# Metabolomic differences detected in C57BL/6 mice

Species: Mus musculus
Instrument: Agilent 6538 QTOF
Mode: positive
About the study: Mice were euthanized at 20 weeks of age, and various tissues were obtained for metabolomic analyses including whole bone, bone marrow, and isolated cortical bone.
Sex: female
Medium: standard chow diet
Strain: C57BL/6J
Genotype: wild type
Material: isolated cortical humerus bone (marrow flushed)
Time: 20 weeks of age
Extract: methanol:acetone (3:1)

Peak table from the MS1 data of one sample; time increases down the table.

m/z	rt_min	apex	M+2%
203.026	0.16	1.7e3	-
254.244	0.16	1.6e3	-
138.101	0.18	9.5e3	-
162.123	0.18	9.4e3	-
566.880	0.18	5.2e3	-
120.983	0.18	5.1e3	-
107.965	0.18	4.9e3	-
176.062	0.18	4.6e3	-
190.044	0.18	1.8e3	-
349.176	0.18	1.7e3	-
141.134	0.18	1.5e3	-
135.001	0.21	8.5e3	-
430.908	0.21	7.4e3	-
167.152	0.21	3.0e3	-
128.140	0.21	2.9e3	-
106.062	0.21	2.8e3	-
165.009	0.21	2.2e3	-
189.010	0.21	1.7e3	-
507.324	0.21	1.4e3	-
261.128	0.23	8.9e3	-
137.110	0.23	8.6e3	-
634.865	0.23	4.5e3	-
298.971	0.23	3.5e3	-
107.070	0.23	2.7e3	-
320.949	0.23	1.9e3	-
132.984	0.25	8.2e3	-
134.093	0.25	5.9e3	-
144.977	0.25	4.9e3	-
305.154	0.25	4.9e3	-
131.959	0.25	4.5e3	-
702.859	0.25	3.6e3	-
243.936	0.25	3.3e3	-
268.958	0.25	3.0e3	-
838.834	0.25	2.9e3	-
331.204	0.25	2.2e3	-
104.133	0.25	1.6e3	-
240.171	0.25	1.5e3	-
298.965	0.27	3.5e3	-
319.145	0.27	3.2e3	-
151.126	0.27	3.2e3	-
284.326	0.27	2.2e3	-
227.950	0.27	1.9e3	-
317.116	0.27	1.7e3	-
274.058	0.27	1.6e3	-
120.078	0.27	1.6e3	-
389.250	0.27	1.6e3	-
282.277	0.27	1.5e3	-
267.119	0.27	1.4e3	-
255.054	0.30	4.1e3	-
135.102	0.30	2.9e3	-
252.965	0.30	2.0e3	-
213.144	0.30	1.7e3	-
106.955	0.30	1.7e3	-
242.922	0.30	1.5e3	-
298.022	0.32	2.7e3	-
198.125	0.32	2.6e3	-
104.958	0.32	2.6e3	-
256.957	0.34	3.2e3	-
107.070	0.34	2.7e3	-
289.119	0.34	2.5e3	-
838.824	0.34	2.0e3	-
148.110	0.36	9.3e3	-
190.039	0.36	3.1e3	-
164.139	0.36	3.1e3	-
203.061	0.36	1.7e3	-
498.899	0.39	4.8e3	-
160.031	0.39	2.5e3	-
269.991	0.39	2.4e3	-
152.115	0.39	2.1e3	-
121.086	0.41	6.1e3	-
227.158	0.41	1.6e3	-
268.257	0.41	1.4e3	-
447.283	0.41	1.4e3	-
213.007	0.43	2.6e3	-
216.918	0.43	2.1e3	-
215.119	0.46	1.7e3	-
118.120	0.48	5.2e3	-
315.187	0.48	2.6e3	-
108.077	0.50	9.6e3	-
191.024	0.50	2.0e3	-
838.834	0.50	1.6e3	-
296.091	0.50	1.6e3	-
241.039	0.50	1.6e3	-
273.160	0.50	1.6e3	-
175.030	0.52	4.8e3	-
231.058	0.52	4.0e3	-
130.155	0.52	3.6e3	-
190.044	0.52	2.6e3	-
147.087	0.52	2.4e3	-
198.993	0.52	1.7e3	-
312.033	0.52	1.6e3	-
366.956	0.52	1.5e3	-
217.103	0.55	7.3e3	-
498.891	0.55	4.7e3	-
389.243	0.55	2.0e3	-
651.855	0.55	1.6e3	-
295.087	0.57	5.9e3	-
214.136	0.59	7.4e3	-
288.150	0.59	2.7e3	-
192.155	0.59	2.4e3	-
